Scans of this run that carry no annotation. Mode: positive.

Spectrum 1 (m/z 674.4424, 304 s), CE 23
674.4398 381
666.8517 23
642.3710 30
454.7656 21
369.3427 22
261.8278 21
202.0656 46
184.0734 999
163.0867 24
86.0184 22

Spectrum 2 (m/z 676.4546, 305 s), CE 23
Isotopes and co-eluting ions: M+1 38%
676.4544 405
184.0731 999

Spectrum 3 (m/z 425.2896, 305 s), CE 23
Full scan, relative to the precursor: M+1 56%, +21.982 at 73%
184.8632 999

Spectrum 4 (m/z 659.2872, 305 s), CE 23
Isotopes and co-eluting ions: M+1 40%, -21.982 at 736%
659.2866 999
490.9493 18
419.3585 16
184.0733 29
133.0857 21
89.0598 19
70.9900 18

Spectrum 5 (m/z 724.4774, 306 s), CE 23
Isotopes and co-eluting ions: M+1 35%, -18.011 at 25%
690.4702 461
675.4495 121
647.4501 114
637.3459 152
610.2396 61
563.3606 79
557.3197 56
224.9254 59
202.0889 90
184.0733 999
177.9578 54
164.0676 56
88.1121 430
84.0338 57

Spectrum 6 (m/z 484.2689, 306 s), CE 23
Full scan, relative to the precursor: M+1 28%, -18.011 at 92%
484.2738 999
343.3122 385
302.7331 147
211.1481 160
133.9840 166
89.0595 168
60.0321 168

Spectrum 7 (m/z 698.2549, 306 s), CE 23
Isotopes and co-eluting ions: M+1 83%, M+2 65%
664.4576 83
639.3625 999
590.1701 70
515.3702 416
491.9437 69
389.4657 65
369.1216 171
299.0630 67
295.1033 144
239.0955 173
221.0844 127
202.0889 106
184.0735 384
86.0964 86

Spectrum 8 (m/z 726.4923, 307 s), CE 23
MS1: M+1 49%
692.4833 363
677.4624 81
659.2857 79
649.4698 78
641.7672 44
550.3507 72
537.3431 53
390.1529 42
268.8930 42
222.0891 82
202.0889 81
184.0732 999
128.1328 43

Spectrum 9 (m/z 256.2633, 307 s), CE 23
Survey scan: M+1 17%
256.2632 999

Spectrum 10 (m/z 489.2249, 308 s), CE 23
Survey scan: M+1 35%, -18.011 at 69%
489.2240 999
418.9958 52
400.9840 70
377.3635 32
202.0889 66
88.9781 72
82.0435 31
73.0472 34

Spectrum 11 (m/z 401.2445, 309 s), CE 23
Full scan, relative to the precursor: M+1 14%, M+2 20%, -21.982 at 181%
401.2445 999
276.1842 8
239.2367 16
198.0022 8
145.0469 11
144.8656 7
123.9463 8
57.0696 7
51.0599 8

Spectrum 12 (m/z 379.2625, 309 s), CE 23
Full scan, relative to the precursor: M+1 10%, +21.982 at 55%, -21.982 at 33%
379.2625 999
274.8125 8
246.8008 9
202.0659 15
123.9962 8
119.1493 8
117.0256 7
105.1040 8
101.9650 8
89.9779 8

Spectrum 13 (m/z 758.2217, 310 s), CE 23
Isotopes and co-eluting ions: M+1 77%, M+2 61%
503.1077 582
429.0885 495
415.0363 366
401.2454 139
359.0284 302
355.0702 324
341.0196 90
299.0616 999
295.1034 112
281.0514 271
239.0947 189
221.0849 148
184.0737 126
88.1121 100

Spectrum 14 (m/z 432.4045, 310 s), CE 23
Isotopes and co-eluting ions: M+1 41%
369.2322 999
341.2663 694
174.8896 698
139.1757 677
87.9062 652

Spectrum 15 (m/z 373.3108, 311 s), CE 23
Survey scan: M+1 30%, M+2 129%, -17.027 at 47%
357.0663 999
354.0680 818
206.8152 690

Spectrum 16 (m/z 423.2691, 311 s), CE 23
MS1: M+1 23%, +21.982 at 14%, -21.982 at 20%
423.2704 999
381.2938 13
267.3015 12
202.0656 24
185.1649 33
171.1496 19
154.1225 15
110.9857 16
107.0213 13
103.0278 14
75.0658 14
74.9297 14

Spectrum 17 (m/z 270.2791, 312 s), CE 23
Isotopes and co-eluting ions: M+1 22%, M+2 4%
270.2790 999
270.1030 6

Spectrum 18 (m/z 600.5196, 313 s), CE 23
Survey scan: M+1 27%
316.1469 284
280.0920 311
202.0890 630
184.0730 999
150.9294 393
101.1350 332
63.9683 325

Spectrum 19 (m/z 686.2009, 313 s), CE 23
686.2012 817
669.5118 317
651.5460 279
551.5032 93
431.0869 999
430.0897 420
429.0891 535
413.3067 333
412.3115 126
361.0270 151
357.0681 264
356.0705 145
355.0695 235
184.0733 201

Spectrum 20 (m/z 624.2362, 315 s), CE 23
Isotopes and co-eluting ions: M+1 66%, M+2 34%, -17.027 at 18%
514.8954 513
473.1478 516
369.1210 535
366.2730 546
361.1021 529
340.1582 573
274.1500 566
239.0948 645
214.9334 480
184.0728 999
133.9511 529
119.1164 588

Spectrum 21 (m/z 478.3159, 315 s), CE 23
478.3223 999
320.2547 531
303.3608 524
272.9004 442
268.1463 453
135.9971 460

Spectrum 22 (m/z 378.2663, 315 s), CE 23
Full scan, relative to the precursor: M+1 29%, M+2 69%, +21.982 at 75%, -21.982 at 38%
378.2666 999
129.7254 60
103.1658 58
96.5373 56
67.9954 51
55.6468 51
55.3094 48

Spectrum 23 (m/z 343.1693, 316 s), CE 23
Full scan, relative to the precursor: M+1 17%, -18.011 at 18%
268.9463 948
239.1839 999
228.0988 980
172.1938 874
90.8748 944

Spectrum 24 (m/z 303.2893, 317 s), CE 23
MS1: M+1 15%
271.2816 658
247.0243 592
237.1341 999
227.2571 554
195.1343 620
109.0150 605
85.1060 533

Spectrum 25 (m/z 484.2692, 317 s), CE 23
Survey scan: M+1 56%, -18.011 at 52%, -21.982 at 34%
484.2738 999
467.3547 113
410.9700 95
362.0353 78
350.4316 72
190.9823 85
62.9164 79

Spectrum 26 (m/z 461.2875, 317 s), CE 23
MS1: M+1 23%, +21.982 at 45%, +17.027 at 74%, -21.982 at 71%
461.2876 999
373.3267 28
312.9423 29
279.8305 29
155.1900 27
62.9404 28

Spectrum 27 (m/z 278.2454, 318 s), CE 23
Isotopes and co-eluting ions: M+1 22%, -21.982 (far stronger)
278.2454 999
254.0757 65
252.0729 82

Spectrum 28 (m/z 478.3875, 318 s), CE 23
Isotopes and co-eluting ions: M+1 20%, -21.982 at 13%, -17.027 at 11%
478.3864 999
442.4774 32
366.7412 30
290.0412 32
277.8188 30
255.8496 32
181.7910 26
179.0958 29
166.0626 32

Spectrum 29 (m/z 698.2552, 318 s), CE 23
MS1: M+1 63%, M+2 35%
665.4569 307
532.9128 106
369.1220 310
295.1024 308
267.1071 109
239.0949 163
224.7591 114
185.0759 113
184.0733 999
102.1274 138

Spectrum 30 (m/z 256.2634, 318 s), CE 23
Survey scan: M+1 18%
256.2632 999

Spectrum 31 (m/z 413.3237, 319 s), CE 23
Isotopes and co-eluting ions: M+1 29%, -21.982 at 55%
413.3233 999
301.1411 11

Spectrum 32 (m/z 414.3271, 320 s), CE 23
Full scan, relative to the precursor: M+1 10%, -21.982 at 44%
414.3269 999
345.0824 10
344.9777 14
236.7722 9
208.2302 12
139.9092 11
112.9056 10
85.9431 10
63.0248 11

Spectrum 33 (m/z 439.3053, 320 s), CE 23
315.2051 897
132.9255 999
132.8610 822
80.0855 826

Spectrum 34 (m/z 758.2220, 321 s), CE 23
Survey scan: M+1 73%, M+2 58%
758.2266 78
503.1066 601
429.0886 556
415.0370 381
359.0285 351
355.0695 379
341.0190 115
299.0617 999
281.0510 306
239.0952 147
221.0843 197
184.0728 169
167.0562 92
149.0450 112

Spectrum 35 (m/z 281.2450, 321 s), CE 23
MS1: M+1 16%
281.2453 999
263.1641 84
169.1590 61
56.9753 59

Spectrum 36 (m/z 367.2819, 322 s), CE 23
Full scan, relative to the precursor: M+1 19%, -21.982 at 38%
367.2819 999
107.7701 25
102.3591 25
98.8374 27
86.0801 26
66.6752 23
65.1989 29
61.1859 25
51.5404 32

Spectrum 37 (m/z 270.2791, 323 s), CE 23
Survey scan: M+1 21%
270.2789 999

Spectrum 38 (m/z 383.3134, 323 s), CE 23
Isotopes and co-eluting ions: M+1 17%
383.3119 999
249.7214 17
182.8119 15
100.0093 15
95.9866 16
91.1074 16

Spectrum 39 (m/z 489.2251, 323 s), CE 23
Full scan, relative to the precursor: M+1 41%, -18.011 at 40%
489.2255 999
446.2731 103
445.2715 55
418.9983 39
398.7883 34
377.1914 30
312.1923 27
218.0185 35
81.0987 29
74.9653 25
67.0646 28

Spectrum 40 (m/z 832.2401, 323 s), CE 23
659.0638 81
514.5883 81
469.5547 74
431.3532 75
429.0887 153
355.0699 999
347.7914 74
299.0620 282
296.7878 84
281.0512 113
277.2177 88
239.0959 127
221.0850 141
184.0736 379

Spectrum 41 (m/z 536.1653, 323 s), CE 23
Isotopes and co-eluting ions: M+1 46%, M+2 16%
503.1082 396
415.0382 286
385.0392 187
299.0611 999
291.3089 225
281.0501 272
247.1211 226
68.0152 164

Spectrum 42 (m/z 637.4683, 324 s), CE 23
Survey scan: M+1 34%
613.9281 227
496.4066 696
489.3008 275
331.3082 219
243.1515 299
221.1391 459
202.0888 361
199.1261 492
184.0727 999
177.1125 523
133.0861 805

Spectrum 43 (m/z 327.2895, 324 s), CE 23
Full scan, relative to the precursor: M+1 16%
327.2893 999
271.2640 19
112.9742 11
109.1007 14
97.1011 22
95.0855 23
85.1011 28
84.0794 11
83.0854 17
74.9575 12
71.0854 32
57.0698 32
55.0544 11

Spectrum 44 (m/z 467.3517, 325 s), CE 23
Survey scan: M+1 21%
467.3520 999
351.6627 9
313.3296 15
186.2371 9
95.0308 10
64.9044 9

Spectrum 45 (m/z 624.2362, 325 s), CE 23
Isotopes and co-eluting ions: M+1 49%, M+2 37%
514.7365 513
446.3864 460
417.4335 556
302.0460 525
298.9557 565
295.1031 739
274.8402 488
184.0732 999

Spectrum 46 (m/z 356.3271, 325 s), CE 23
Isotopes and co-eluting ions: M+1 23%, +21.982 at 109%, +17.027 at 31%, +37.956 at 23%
344.7554 391
342.1071 442
286.0110 521
284.2953 999
220.9522 424
201.0700 531
196.1443 410
178.0087 393
77.8703 423
73.0468 590

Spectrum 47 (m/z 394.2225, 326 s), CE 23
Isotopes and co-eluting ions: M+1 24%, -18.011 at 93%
216.1534 841
181.9729 972
114.9161 999

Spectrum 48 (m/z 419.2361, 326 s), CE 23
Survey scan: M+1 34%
363.1709 999
348.3353 621
125.9163 515
112.0215 529
111.9156 477
98.9811 642

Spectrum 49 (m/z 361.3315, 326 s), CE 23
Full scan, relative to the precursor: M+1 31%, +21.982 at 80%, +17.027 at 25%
310.2046 883
163.9048 804
161.1553 921
96.9340 999
55.9654 858

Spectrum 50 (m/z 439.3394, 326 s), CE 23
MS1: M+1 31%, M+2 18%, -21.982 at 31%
439.3401 999
428.6213 13
271.5588 13
207.9249 12
116.8535 13
114.2635 12
95.2958 12
55.3384 12
54.1424 11

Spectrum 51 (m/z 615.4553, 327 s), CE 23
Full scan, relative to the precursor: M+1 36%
590.2045 207
248.9673 224
203.7727 197
181.7788 218
177.1123 591
143.8420 200
133.0859 999

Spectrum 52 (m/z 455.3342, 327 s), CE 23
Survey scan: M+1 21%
455.3341 999
455.1687 9

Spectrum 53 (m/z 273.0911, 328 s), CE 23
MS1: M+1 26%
273.0909 999
165.8675 19
112.8612 17
71.9714 19

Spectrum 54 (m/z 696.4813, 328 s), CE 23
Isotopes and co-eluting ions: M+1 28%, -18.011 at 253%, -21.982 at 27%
664.4527 713
539.2015 201
442.1034 228
425.8640 222
393.8937 202
375.9898 231
211.8494 227
184.0731 999

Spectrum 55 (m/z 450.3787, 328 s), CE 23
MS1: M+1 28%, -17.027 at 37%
378.3037 878
250.2159 911
232.7817 847
185.8493 999
154.1871 801

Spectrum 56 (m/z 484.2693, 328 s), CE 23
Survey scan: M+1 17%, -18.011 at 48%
484.2757 999
467.3580 186
428.2871 161
372.8926 114
327.2001 139
199.9858 107
171.9266 106
133.0861 197
69.9806 113
57.0377 106

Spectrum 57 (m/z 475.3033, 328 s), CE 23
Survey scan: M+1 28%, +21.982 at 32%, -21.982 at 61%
475.3027 999
419.2348 32
411.8190 17
363.1739 36
323.3228 16
317.1623 15
198.8162 14
80.9990 15
61.9384 17

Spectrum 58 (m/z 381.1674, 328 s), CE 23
381.1673 999
353.8731 35
172.9738 24
157.8816 27
146.8576 28
120.9640 27
86.9107 33
60.9067 27
50.0752 27

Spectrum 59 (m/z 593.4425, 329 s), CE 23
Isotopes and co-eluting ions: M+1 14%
437.8049 302
328.6924 323
266.1294 322
253.2530 298
202.0658 583
199.1255 606
184.0735 584
177.1129 545
175.0966 334
133.0861 999

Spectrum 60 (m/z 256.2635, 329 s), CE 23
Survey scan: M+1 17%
256.2632 999

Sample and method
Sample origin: Homo sapiens
Instrument: Thermo Orbitrap Exploris 240
Run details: treatment: mock infection; material: cultured fibroblast cells; strain: HFF-hTERT fibroblasts; time: 72 hours post infection; sample source: Primary human fibroblast cells (HFF)
Dataset: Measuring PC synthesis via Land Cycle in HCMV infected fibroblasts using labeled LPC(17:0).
